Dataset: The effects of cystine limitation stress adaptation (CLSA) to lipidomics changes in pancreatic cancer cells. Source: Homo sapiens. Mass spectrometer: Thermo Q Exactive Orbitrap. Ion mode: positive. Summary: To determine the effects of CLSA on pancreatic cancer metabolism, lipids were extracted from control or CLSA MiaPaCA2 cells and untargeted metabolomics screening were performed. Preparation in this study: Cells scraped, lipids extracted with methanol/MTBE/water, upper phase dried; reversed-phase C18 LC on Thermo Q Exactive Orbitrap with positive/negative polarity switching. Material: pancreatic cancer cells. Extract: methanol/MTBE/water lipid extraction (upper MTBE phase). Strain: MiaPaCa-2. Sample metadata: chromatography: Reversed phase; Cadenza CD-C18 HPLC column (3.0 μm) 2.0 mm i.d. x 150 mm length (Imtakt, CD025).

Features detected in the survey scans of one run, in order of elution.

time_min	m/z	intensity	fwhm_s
15.79	524.307	3.6e5	74
15.79	321.210	3.5e5	68
15.79	335.226	3.4e5	63
15.79	314.269	3.3e5	59
15.84	736.492	1.3e6	11
15.84	562.359	5.5e5	11
15.84	171.157	4.9e5	30
15.84	521.352	4.8e5	47
15.84	465.326	4.4e5	28
15.84	516.317	3.3e5	23
15.88	592.370	4.7e5	43
15.88	480.281	4.1e5	27
15.88	243.123	3.7e5	80
15.88	534.453	3.5e5	21
15.88	606.386	3.5e5	16
15.88	262.201	3.4e5	76
15.92	223.097	4.3e5	22
15.92	590.354	3.6e5	19
15.92	488.286	3.4e5	30
15.92	241.264	3.4e5	32
15.98	330.264	1.0e6	171
15.98	159.194	8.4e5	38
15.98	424.291	3.6e5	47
16.00	700.492	8.0e5	15
16.00	827.539	5.3e5	16
16.00	185.173	4.1e5	54
16.00	167.107	3.9e5	32
16.05	155.154	1.7e6	321
16.05	764.545	1.6e6	9
16.10	167.154	1.2e6	277
16.10	702.507	1.2e6	18
16.10	180.138	8.0e5	71
16.10	850.545	7.8e5	17
16.10	223.217	4.9e5	67
16.10	170.190	4.2e5	41
16.10	241.228	3.4e5	24
16.10	394.208	3.3e5	20
16.12	156.138	1.6e6	278
16.12	826.535	8.6e5	19
16.12	394.347	8.0e5	11
16.12	389.273	7.9e5	96
16.12	393.232	4.3e5	27
16.12	862.607	3.5e5	16
16.12	717.526	3.3e5	24
16.18	717.554	2.5e6	11
16.18	634.481	2.1e6	14
16.18	347.262	4.8e5	17
16.18	516.317	4.2e5	21
16.18	338.217	4.2e5	50
16.18	197.117	3.9e5	35
16.18	610.380	3.6e5	28
16.23	776.580	3.7e6	15
16.23	588.484	8.2e5	9
16.23	546.364	4.8e5	22
16.23	494.333	4.7e5	14
16.23	578.354	4.0e5	44
16.29	900.560	1.7e6	31
16.29	348.274	9.6e5	314
16.29	508.312	7.8e5	25
16.29	169.170	6.9e5	167
16.29	492.281	5.7e5	28
16.29	181.122	5.2e5	26
16.29	477.326	5.2e5	22
16.29	155.107	4.6e5	18
16.29	154.159	4.5e5	36
16.29	416.228	4.1e5	17
16.29	340.248	3.9e5	18
16.29	437.258	3.8e5	22
16.33	158.190	5.9e6	190
16.33	812.523	5.8e6	11
16.33	484.452	2.6e6	14
16.33	766.538	1.8e6	14
16.33	506.333	1.1e6	319
16.33	408.260	7.2e5	21
16.33	410.239	6.5e5	14
16.33	347.226	6.4e5	14
16.33	199.189	6.1e5	63
16.33	188.228	5.5e5	64
16.38	368.389	4.8e6	11
16.38	394.405	3.0e6	11
16.38	792.553	2.0e6	18
16.38	495.525	1.8e6	11
16.38	481.510	1.1e6	11
16.38	702.507	7.4e5	11
16.38	242.284	5.1e5	29
16.38	421.300	5.1e5	21
16.38	264.144	4.5e5	18
16.38	286.201	4.4e5	14
16.38	338.181	3.7e5	49
16.38	590.390	3.4e5	26
16.42	852.551	1.2e6	14
16.42	838.538	1.1e6	13
16.42	548.468	1.0e6	14
16.42	220.118	6.3e5	18
16.42	394.280	4.9e5	9
16.42	211.133	3.6e5	21
16.42	420.223	3.6e5	22
16.47	244.227	5.1e5	12
16.53	716.523	1.9e6	16
16.60	750.565	3.4e6	10
